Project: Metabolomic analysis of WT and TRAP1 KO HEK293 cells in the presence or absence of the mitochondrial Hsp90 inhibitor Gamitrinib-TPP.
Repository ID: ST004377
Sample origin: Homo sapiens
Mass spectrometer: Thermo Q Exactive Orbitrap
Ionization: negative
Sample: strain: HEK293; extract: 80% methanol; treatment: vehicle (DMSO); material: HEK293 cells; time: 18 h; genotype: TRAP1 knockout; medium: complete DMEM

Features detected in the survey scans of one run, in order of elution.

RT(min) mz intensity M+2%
13.75 424.977 4.4e4 -
13.75 207.051 2.5e4 -
13.77 169.026 3.4e4 -
13.77 149.061 2.9e4 -
13.77 435.813 2.5e4 -
13.79 273.013 1.9e5 -
13.79 522.954 3.8e4 -
13.79 199.947 3.0e4 -
13.79 175.044 2.8e4 -
13.79 82.030 2.8e4 -
13.81 136.965 6.3e4 -
13.81 296.959 4.6e4 -
13.81 104.035 3.9e4 -
13.81 410.957 3.7e4 -
13.81 164.952 3.6e4 -
13.83 332.980 2.5e5 -
13.83 278.921 8.7e4 -
13.83 176.020 8.3e4 -
13.83 280.910 6.9e4 -
13.83 139.938 6.5e4 -
13.83 158.010 6.4e4 -
13.83 504.867 5.1e4 -
13.83 167.046 2.6e4 -
13.83 351.080 2.5e4 -
13.83 220.887 2.5e4 -
13.86 390.869 2.2e5 -
13.86 95.976 1.7e5 -
13.86 158.082 8.5e4 -
13.86 372.858 8.5e4 -
13.86 396.854 7.2e4 -
13.86 338.888 5.7e4 -
13.86 260.910 5.5e4 -
13.86 272.020 5.1e4 -
13.86 347.919 4.6e4 -
13.86 468.846 4.5e4 -
13.86 176.033 3.9e4 -
13.86 478.829 3.3e4 -
13.86 416.865 2.7e4 -
13.86 198.992 2.6e4 -
13.88 336.888 2.6e5 -
13.88 298.932 2.0e5 -
13.88 456.847 7.9e4 -
13.88 238.911 6.2e4 -
13.90 352.862 5.3e4 -
13.92 408.879 2.3e5 -
13.92 426.890 2.0e5 -
13.92 276.895 1.2e5 -
13.92 236.911 1.1e5 -
13.92 307.151 7.0e4 -
13.92 486.857 6.1e4 -
13.92 391.869 5.0e4 -
13.92 418.891 3.2e4 -
13.92 334.928 2.8e4 -
13.92 297.153 2.7e4 -
13.92 179.976 2.5e4 -
13.94 175.947 2.9e5 -
13.94 369.977 1.3e5 -
13.94 294.881 1.1e5 -
13.94 176.951 9.2e4 -
13.94 349.978 8.9e4 -
13.94 135.031 4.1e4 -
13.94 261.073 4.1e4 -
13.94 293.982 3.2e4 -
13.94 111.031 3.0e4 -
13.94 164.957 2.9e4 -
13.97 176.944 1.9e5 -
13.97 235.913 1.6e5 -
13.97 311.169 7.8e4 -
13.97 141.013 3.4e4 -
13.97 427.955 3.4e4 -
13.97 138.988 2.6e4 -
13.97 363.984 2.5e4 -
13.99 228.052 6.8e4 -
13.99 119.039 3.2e4 -
13.99 134.025 3.1e4 -
13.99 391.959 2.3e4 -
14.01 253.924 3.0e5 -
14.01 270.935 1.9e5 -
14.01 429.944 4.8e4 -
14.01 195.992 4.8e4 -
14.03 202.072 7.4e4 -
14.03 310.902 5.4e4 -
14.03 292.959 2.4e4 -
14.05 633.133 3.3e5 11
14.05 709.132 1.6e5 -
14.05 313.891 1.6e5 -
14.05 190.036 1.5e5 -
14.05 731.114 1.1e5 -
14.05 206.031 5.8e4 -
14.05 164.035 2.9e4 -
14.05 152.047 2.9e4 -
14.05 312.823 2.6e4 -
14.05 247.058 2.6e4 -
14.05 851.081 2.6e4 -
14.05 219.176 2.4e4 -
14.07 829.096 3.5e4 -
14.07 292.892 3.0e4 -
14.07 775.081 2.8e4 -
14.07 184.993 2.8e4 -
14.07 649.106 2.7e4 -
14.07 447.010 2.7e4 -
14.07 140.994 2.6e4 -
14.07 132.954 2.4e4 -
14.10 254.921 2.4e5 -
14.10 306.067 1.6e5 -
14.10 418.918 1.1e5 -
14.10 655.115 1.0e5 -
14.10 317.099 7.9e4 -
14.10 753.100 6.1e4 -
14.10 259.013 4.1e4 -
14.10 236.918 3.4e4 -
14.10 110.940 3.3e4 -
14.10 410.880 3.0e4 -
14.10 166.054 2.7e4 -
14.10 163.025 2.6e4 -
14.12 331.901 1.6e5 -
14.12 269.942 1.1e5 -
14.12 184.983 1.0e5 -
14.12 332.899 8.8e4 -
14.12 358.952 6.9e4 -
14.12 436.929 5.9e4 -
14.12 409.879 5.1e4 -
14.12 184.977 4.9e4 -
14.12 342.929 4.9e4 -
14.12 677.100 4.6e4 -
14.12 205.072 3.4e4 -
14.12 428.887 3.0e4 -
14.12 402.896 2.9e4 -
14.14 282.964 1.4e5 -
14.14 325.072 5.5e4 -
14.14 264.960 3.5e4 -
14.14 299.002 2.8e4 -
14.14 370.869 2.8e4 -
14.14 159.103 2.4e4 -
14.16 366.937 2.6e5 -
14.16 244.953 2.5e5 -
14.16 154.975 1.0e5 -
14.16 365.941 7.5e4 -
14.16 444.914 7.2e4 -
14.16 118.999 5.6e4 -
14.16 261.008 4.5e4 -
14.16 149.009 4.3e4 -
14.16 232.953 4.0e4 -
14.16 203.056 4.0e4 -
14.16 227.941 3.5e4 -
14.16 276.932 2.5e4 -
14.18 288.960 3.1e5 -
14.18 287.963 8.4e4 -
14.18 302.011 4.0e4 -
14.18 216.013 3.0e4 -
14.18 370.979 2.8e4 -
14.18 111.031 2.5e4 -
14.21 324.919 8.5e4 -
14.21 304.945 4.6e4 -
14.21 306.908 4.3e4 -
14.21 139.938 3.7e4 -
14.21 297.153 2.8e4 -
14.21 119.039 2.7e4 -
14.23 236.024 3.1e5 -
14.23 206.968 8.6e4 -
14.23 325.184 6.5e4 -
14.23 538.110 4.9e4 -
14.23 138.980 3.4e4 -
14.25 307.080 4.9e4 -
14.25 184.938 4.3e4 -
14.25 274.906 3.4e4 -
14.25 332.021 3.2e4 -
14.25 626.131 2.9e4 -
14.27 219.563 1.8e5 -
14.27 135.032 4.9e4 -
14.27 330.050 3.9e4 -
14.27 158.989 3.3e4 -
14.27 459.066 3.0e4 -
14.27 195.008 2.7e4 -
14.29 162.956 9.8e4 -
14.29 588.078 7.4e4 -
14.29 539.005 7.0e4 -
14.29 209.030 4.7e4 -
14.29 164.952 4.0e4 -
14.29 200.955 3.6e4 -
14.29 258.921 2.8e4 -
14.29 202.943 2.8e4 -
14.31 155.009 3.7e4 -
14.31 418.891 3.0e4 -
14.31 95.980 2.8e4 -
14.34 467.047 4.2e4 -
14.34 96.967 3.6e4 -
14.34 76.970 2.8e4 -
14.34 156.926 2.7e4 -
14.34 286.912 2.6e4 -
14.36 275.089 3.2e5 -
14.36 272.884 8.0e4 -
14.36 256.950 5.3e4 -
14.36 278.932 3.6e4 -
14.36 380.869 3.6e4 -
14.36 124.052 3.3e4 -
14.36 209.934 3.1e4 -
14.36 155.035 2.6e4 -
14.36 292.946 2.4e4 -
14.38 423.043 1.0e5 -
